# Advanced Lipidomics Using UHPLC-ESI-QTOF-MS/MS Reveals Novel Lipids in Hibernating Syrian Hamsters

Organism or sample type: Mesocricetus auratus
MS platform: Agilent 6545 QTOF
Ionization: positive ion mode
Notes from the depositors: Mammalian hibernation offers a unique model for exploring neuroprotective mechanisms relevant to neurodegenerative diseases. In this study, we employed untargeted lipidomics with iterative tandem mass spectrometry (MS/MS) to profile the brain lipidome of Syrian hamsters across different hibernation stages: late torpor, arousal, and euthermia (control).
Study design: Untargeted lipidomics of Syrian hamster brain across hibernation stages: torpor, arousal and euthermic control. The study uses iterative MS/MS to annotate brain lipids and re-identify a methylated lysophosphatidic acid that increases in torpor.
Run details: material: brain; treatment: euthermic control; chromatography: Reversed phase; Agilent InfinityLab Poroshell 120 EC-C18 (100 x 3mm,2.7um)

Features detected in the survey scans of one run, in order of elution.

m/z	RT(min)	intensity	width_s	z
800.660	8.46	2.0e3	9	1
850.557	8.46	1.4e3	17	1
716.553	8.46	1.0e3	26	1
655.566	8.48	1.1e3	11	1
176.139	8.50	9.8e2	105	-
456.285	8.50	8.6e2	103	-
743.606	8.50	8.4e2	15	-
828.622	8.51	5.2e3	9	1
888.622	8.51	1.2e3	10	1
720.594	8.51	9.2e2	9	-
890.481	8.51	8.5e2	10	-
697.608	8.51	7.8e2	14	-
808.665	8.53	4.1e3	10	1
437.352	8.53	1.9e3	13	-
852.622	8.53	1.9e3	8	1
906.667	8.53	1.7e3	7	1
415.274	8.53	1.2e3	13	1
786.653	8.53	1.2e3	11	1
669.577	8.53	1.1e3	14	1
800.590	8.53	8.4e2	10	-
395.305	8.55	6.0e3	11	1
443.305	8.55	4.1e3	12	1
874.494	8.55	4.0e3	10	1
423.336	8.55	3.8e3	11	1
457.320	8.55	2.7e3	11	1
980.438	8.55	2.2e3	11	1
830.640	8.55	2.2e3	23	1
834.481	8.55	1.9e3	8	1
856.616	8.55	1.5e3	9	1
932.585	8.55	1.3e3	9	1
1496.045	8.55	1.3e3	7	1
877.469	8.55	8.4e2	13	-
143.125	8.55	8.3e2	94	-
850.450	8.55	8.1e2	9	-
699.518	8.55	7.7e2	8	-
1062.441	8.55	7.6e2	11	-
787.602	8.56	6.5e3	8	1
130.159	8.56	5.7e3	105	-
409.320	8.56	4.5e3	12	1
430.389	8.56	3.3e3	192	-
830.566	8.56	3.2e3	11	1
850.642	8.56	1.2e3	7	1
786.493	8.56	1.1e3	15	1
900.489	8.56	1.0e3	11	-
790.655	8.56	9.8e2	10	-
792.590	8.58	6.6e3	9	1
429.289	8.58	3.8e3	26	-
429.374	8.58	2.6e3	12	-
912.638	8.58	1.7e3	10	1
752.661	8.58	8.1e2	24	1
890.655	8.60	2.2e3	10	1
800.521	8.60	1.9e3	10	1
920.647	8.60	1.5e3	8	1
822.503	8.60	9.9e2	9	-
736.591	8.60	9.6e2	8	-
764.616	8.60	9.5e2	9	-
445.369	8.61	3.7e3	9	1
505.387	8.61	2.3e3	105	-
824.627	8.61	1.4e3	12	1
493.421	8.61	8.6e2	7	-
905.508	8.61	7.6e2	20	-
860.540	8.63	4.2e3	22	1
285.229	8.63	3.3e3	104	-
986.505	8.63	8.5e2	18	-
882.522	8.65	2.2e3	21	1
815.562	8.65	1.4e3	27	1
140.126	8.65	1.2e3	101	-
865.579	8.65	1.1e3	17	1
309.227	8.65	8.2e2	96	-
909.544	8.66	2.3e3	9	1
126.111	8.66	1.7e3	106	-
904.504	8.66	1.5e3	18	-
887.561	8.68	3.7e3	10	1
704.523	8.68	1.2e3	10	-
135.044	8.68	7.6e2	94	-
812.661	8.70	1.5e3	8	1
754.539	8.70	1.1e3	10	1
167.154	8.70	1.1e3	41	-
102.092	8.70	9.3e2	80	-
384.295	8.70	9.0e2	130	-
794.652	8.71	1.2e3	9	1
287.208	8.71	1.1e3	100	-
286.232	8.71	8.1e2	99	-
449.337	8.73	2.3e3	100	-
391.350	8.73	1.1e3	104	-
506.391	8.73	9.2e2	115	-
794.568	8.73	8.4e2	8	-
818.507	8.75	6.8e3	11	1
818.566	8.75	9.4e2	9	-
165.055	8.75	9.2e2	107	-
854.638	8.76	2.9e3	10	1
674.511	8.76	2.7e3	14	1
758.650	8.76	2.5e3	10	1
776.626	8.76	1.7e3	12	1
369.384	8.76	1.4e3	109	-
424.339	8.76	8.3e2	10	-
900.509	8.78	1.6e3	12	1
695.592	8.78	1.0e3	19	1
780.632	8.78	9.0e2	9	1
893.656	8.78	8.2e2	23	-
782.556	8.80	5.3e3	9	1
813.619	8.80	2.0e3	9	1
582.545	8.80	1.9e3	10	1
741.598	8.80	1.7e3	24	1
818.605	8.80	1.3e3	13	1
1006.454	8.80	1.1e3	12	1
388.317	8.80	1.0e3	76	-
936.680	8.80	8.1e2	5	-
525.498	8.80	7.8e2	37	-
848.583	8.81	3.8e3	9	1
742.538	8.81	3.8e3	11	-
564.535	8.81	1.7e3	10	1
864.575	8.81	1.3e3	11	-
870.565	8.81	7.8e2	13	-
477.368	8.81	7.7e2	101	-
755.612	8.81	7.6e2	13	-
405.368	8.81	7.6e2	101	-
824.591	8.83	2.3e3	9	1
792.620	8.83	1.8e3	5	-
788.527	8.85	4.3e3	7	1
810.502	8.85	2.4e3	11	1
784.665	8.85	1.8e3	10	1
806.647	8.85	8.8e2	11	1
395.356	8.85	7.7e2	103	-
419.275	8.85	7.5e2	98	-
429.374	8.88	2.8e3	13	-
794.506	8.88	1.7e3	8	1
153.139	8.90	3.1e3	104	-
461.286	8.90	1.3e3	102	1
822.601	8.90	1.2e3	15	1
254.138	8.90	7.8e2	103	-
621.520	8.91	5.0e3	17	1
234.185	8.91	8.1e2	105	-
133.086	8.91	7.6e2	72	-
563.467	8.93	1.3e3	16	1
152.107	8.93	8.0e2	77	-
398.232	8.93	7.5e2	82	-
956.438	8.95	1.4e3	8	1
585.445	8.95	1.3e3	22	1
399.317	8.95	1.2e3	207	-
744.492	8.95	8.2e2	11	-
850.494	8.96	2.4e3	8	1
638.607	8.96	9.7e2	21	-
716.525	8.96	8.3e2	13	-
853.471	8.96	8.2e2	7	-
576.475	8.98	2.2e3	9	1
730.538	8.98	2.2e3	12	-
605.548	9.00	1.8e3	12	-
431.392	9.00	1.0e3	198	-
872.647	9.00	8.6e2	6	-
810.700	9.00	7.6e2	27	1
754.539	9.01	6.5e3	8	1
830.638	9.01	3.2e3	7	1
896.647	9.01	2.3e3	6	1
828.662	9.01	2.1e3	7	1
742.574	9.01	1.7e3	14	1
800.628	9.01	9.8e2	6	-
870.636	9.01	8.9e2	4	-
427.388	9.01	7.6e2	42	-
826.643	9.03	6.0e3	6	1
889.563	9.03	9.1e2	5	-
795.577	9.05	3.3e3	7	-
811.547	9.05	2.0e3	8	-
847.562	9.05	1.9e3	7	2
639.613	9.05	1.7e3	13	-
941.536	9.05	1.6e3	7	1
1455.123	9.05	1.6e3	7	1
774.587	9.05	1.6e3	11	2
851.561	9.05	1.2e3	9	1
776.626	9.05	1.2e3	7	-
860.586	9.05	1.1e3	6	-
1477.106	9.05	9.3e2	4	1
804.615	9.05	8.2e2	13	-
850.606	9.05	8.1e2	6	-
775.567	9.06	3.8e3	9	-
861.585	9.06	3.6e3	8	1
806.567	9.06	1.7e3	10	1
857.571	9.06	1.5e3	8	1
917.593	9.06	1.4e3	9	1
933.587	9.06	1.3e3	8	1
873.548	9.06	1.2e3	10	-
826.565	9.06	1.0e3	8	2
848.685	9.06	7.6e2	7	-
1118.888	9.08	9.1e2	5	2
776.561	9.10	5.4e3	10	-
1120.372	9.10	2.2e3	7	2
184.073	9.10	1.7e3	14	-
1458.088	9.10	1.5e3	8	1
849.046	9.11	1.9e3	8	2
1487.651	9.11	1.2e3	5	-
776.064	9.11	1.1e3	7	-
1121.853	9.13	4.2e3	8	2
851.648	9.13	2.8e3	12	1
808.653	9.13	2.2e3	12	1
936.552	9.13	1.3e3	16	-
1481.141	9.13	1.1e3	10	1
1194.825	9.13	7.8e2	10	1
600.324	9.15	2.9e3	34	1
854.535	9.15	1.5e3	14	1
778.048	9.15	1.1e3	11	-
1488.635	9.15	1.0e3	6	1
1215.821	9.15	8.4e2	5	2
1519.144	9.15	7.9e2	6	-
1164.339	9.15	7.8e2	8	2
518.322	9.15	7.6e2	8	-
1123.337	9.16	6.4e3	7	2
1490.618	9.16	2.1e3	7	1
797.549	9.16	2.0e3	14	-
858.520	9.16	9.4e2	17	-
1503.123	9.16	9.0e2	9	1
1575.129	9.16	8.3e2	9	-
540.303	9.18	6.4e3	33	-
863.555	9.18	3.4e3	16	-
745.562	9.18	3.3e3	9	2
850.529	9.18	2.4e3	12	2
1217.311	9.18	9.7e2	8	2
1566.139	9.18	8.5e2	8	1
1506.086	9.20	4.2e3	10	1
814.512	9.20	4.0e3	12	1
1545.164	9.20	3.6e3	9	1
866.556	9.20	9.9e2	12	-
1142.315	9.20	9.2e2	8	2
1196.318	9.20	8.5e2	8	2
880.526	9.20	8.5e2	13	-
878.535	9.20	7.9e2	16	-
796.543	9.21	3.3e3	13	-
1528.069	9.21	2.8e3	9	1
902.512	9.21	2.2e3	20	1
892.525	9.21	9.6e2	15	1
764.538	9.21	9.0e2	12	-
1236.793	9.21	7.8e2	12	2
1162.316	9.21	7.5e2	5	2
841.529	9.23	7.3e3	14	1
862.557	9.23	3.7e3	16	-
876.509	9.23	2.0e3	14	1
1526.149	9.23	1.8e3	9	1
920.558	9.23	1.7e3	17	1
853.658	9.23	9.0e2	13	-
885.541	9.23	8.3e2	32	-
788.499	9.23	7.8e2	7	-
794.508	9.25	6.4e3	10	1
944.500	9.25	1.8e3	15	1
689.558	9.25	8.1e2	7	-
770.612	9.26	3.5e3	12	1
828.668	9.26	2.2e3	8	1
798.600	9.26	1.0e3	12	1
1524.119	9.26	1.0e3	7	1
409.321	9.26	9.1e2	9	-
1546.099	9.26	8.0e2	6	-
938.511	9.28	9.3e2	8	-
443.304	9.28	9.2e2	6	-
828.513	9.28	8.9e2	8	-
429.289	9.28	7.7e2	5	-
856.506	9.30	2.2e3	10	1
778.612	9.30	1.3e3	14	-
884.537	9.30	1.2e3	24	-
807.066	9.30	1.2e3	7	-
395.305	9.30	1.0e3	6	-
1136.842	9.30	8.9e2	4	-
834.524	9.31	4.8e3	11	1
1568.159	9.31	3.0e3	8	1
848.612	9.31	2.1e3	11	1
779.606	9.31	9.7e2	40	-
864.035	9.31	9.0e2	6	-
770.061	9.33	6.1e3	9	1
766.560	9.33	5.1e3	8	1
1516.128	9.33	4.7e3	9	1
742.538	9.33	2.6e3	18	1
1491.180	9.33	1.1e3	8	1
720.553	9.33	9.2e2	8	-
791.056	9.33	8.9e2	18	-
1554.088	9.33	8.8e2	6	1
568.334	9.33	7.9e2	8	-
872.556	9.35	2.4e3	9	1
1532.103	9.35	1.1e3	9	1
1584.156	9.35	8.3e2	12	1
1149.348	9.36	1.4e3	10	2
938.585	9.36	1.4e3	9	1
602.490	9.36	1.0e3	27	-
566.319	9.38	2.6e3	17	1
626.340	9.38	1.1e3	23	-
1616.154	9.40	3.1e3	11	1
1199.339	9.40	1.6e3	15	2
962.566	9.40	1.4e3	21	-
1550.133	9.41	3.6e3	15	1
866.576	9.41	3.6e3	20	-
1346.092	9.41	2.3e3	13	1
1236.836	9.41	1.0e3	14	-
1526.655	9.41	9.3e2	8	1
1637.621	9.43	9.1e2	10	-
1216.351	9.45	1.5e3	12	2
1551.620	9.45	1.2e3	12	1
1636.115	9.45	8.4e2	8	2
1579.123	9.45	7.6e2	9	2
877.663	9.46	4.2e3	16	1
1572.116	9.46	2.2e3	14	1
692.522	9.46	2.0e3	12	1
1568.623	9.46	1.4e3	10	2
1203.355	9.46	1.2e3	11	2
1182.353	9.46	1.0e3	10	2
1191.336	9.46	8.3e2	15	2
1211.350	9.46	7.9e2	11	2
771.576	9.48	4.2e3	14	2
1256.330	9.48	1.8e3	13	2
880.551	9.48	1.7e3	17	1
1235.335	9.48	1.6e3	13	2
1205.849	9.48	1.1e3	11	-
1596.640	9.48	9.2e2	10	-
1585.137	9.48	9.0e2	7	-
1569.624	9.48	7.7e2	16	-
1188.335	9.50	1.7e3	15	2
759.625	9.50	1.6e3	22	-
1205.348	9.50	1.6e3	12	1
1620.186	9.50	8.3e2	8	1
1528.131	9.51	3.0e3	9	1
803.562	9.51	1.9e3	17	2
1558.120	9.51	1.8e3	11	1
946.572	9.51	1.8e3	21	-
824.071	9.51	8.5e2	13	-
963.569	9.53	8.4e2	19	-
1310.828	9.53	7.8e2	11	-
1215.841	9.53	7.6e2	13	-
757.621	9.55	6.4e3	15	1
822.560	9.55	3.8e3	19	1
876.541	9.55	3.3e3	17	2
541.307	9.55	2.0e3	20	-
843.529	9.55	1.1e3	15	-
752.559	9.56	3.1e3	10	1
928.525	9.56	2.3e3	21	1
889.566	9.56	2.0e3	14	-
970.515	9.56	1.9e3	11	1
1189.335	9.56	1.5e3	20	2
882.595	9.56	8.8e2	12	-
840.526	9.58	4.4e3	21	-
918.669	9.58	2.5e3	13	1
774.541	9.58	2.3e3	16	1
835.531	9.58	1.4e3	9	-
947.574	9.58	1.0e3	18	-
886.548	9.58	8.4e2	21	-
882.519	9.58	8.2e2	12	-
826.606	9.60	1.4e3	17	1
708.511	9.60	1.2e3	12	1
883.520	9.60	9.9e2	13	-
759.523	9.61	1.7e3	10	-
748.526	9.61	1.4e3	14	-
728.551	9.61	7.8e2	14	-
1284.308	9.61	7.7e2	4	-
680.480	9.63	4.3e3	13	1
685.435	9.63	4.1e3	11	1
737.538	9.63	3.3e3	12	-
810.045	9.63	2.0e3	8	-
1568.156	9.63	1.0e3	8	1
766.572	9.63	9.9e2	19	-
178.124	9.63	7.7e2	9	-
1596.093	9.65	5.0e3	9	1
746.568	9.65	2.1e3	14	1
1216.310	9.65	1.1e3	7	2
571.548	9.65	8.4e2	15	-
1574.111	9.66	5.1e3	9	1
1546.171	9.66	4.6e3	19	1
804.621	9.66	2.9e3	14	1
796.077	9.66	1.8e3	12	-
822.585	9.66	1.6e3	6	-
749.533	9.66	9.3e2	14	-
1582.104	9.66	8.8e2	11	1
802.568	9.66	8.3e2	18	-
785.527	9.66	8.1e2	8	-
918.521	9.68	4.0e3	12	1
429.374	9.68	1.4e3	20	-
934.508	9.68	1.3e3	16	-
944.514	9.68	1.2e3	15	1
921.496	9.68	1.1e3	16	-
1478.113	9.68	8.0e2	11	1
830.509	9.70	5.6e3	9	1
1606.080	9.70	5.0e3	8	1
1628.062	9.70	3.6e3	8	1
570.545	9.70	2.1e3	15	-
876.511	9.70	1.4e3	12	1
852.491	9.70	1.2e3	12	-
1243.284	9.70	9.4e2	9	2
924.581	9.70	8.9e2	11	-
1578.145	9.71	4.9e3	9	1
746.614	9.71	3.6e3	11	-
804.666	9.71	3.4e3	10	1
1650.043	9.71	3.3e3	8	1
1600.125	9.71	2.6e3	8	1
1622.108	9.71	1.8e3	10	1
798.599	9.71	1.4e3	13	1
823.647	9.71	1.3e3	14	-
784.523	9.71	1.3e3	5	-
784.645	9.71	8.6e2	13	-
732.549	9.71	7.9e2	26	-
800.661	9.73	2.8e3	12	1
878.507	9.73	1.8e3	15	1
651.534	9.73	1.0e3	11	-
824.556	9.75	6.9e3	26	1
1532.064	9.75	1.4e3	9	1
1554.048	9.75	1.0e3	8	1
706.577	9.75	8.9e2	24	-
732.592	9.76	6.1e3	13	1
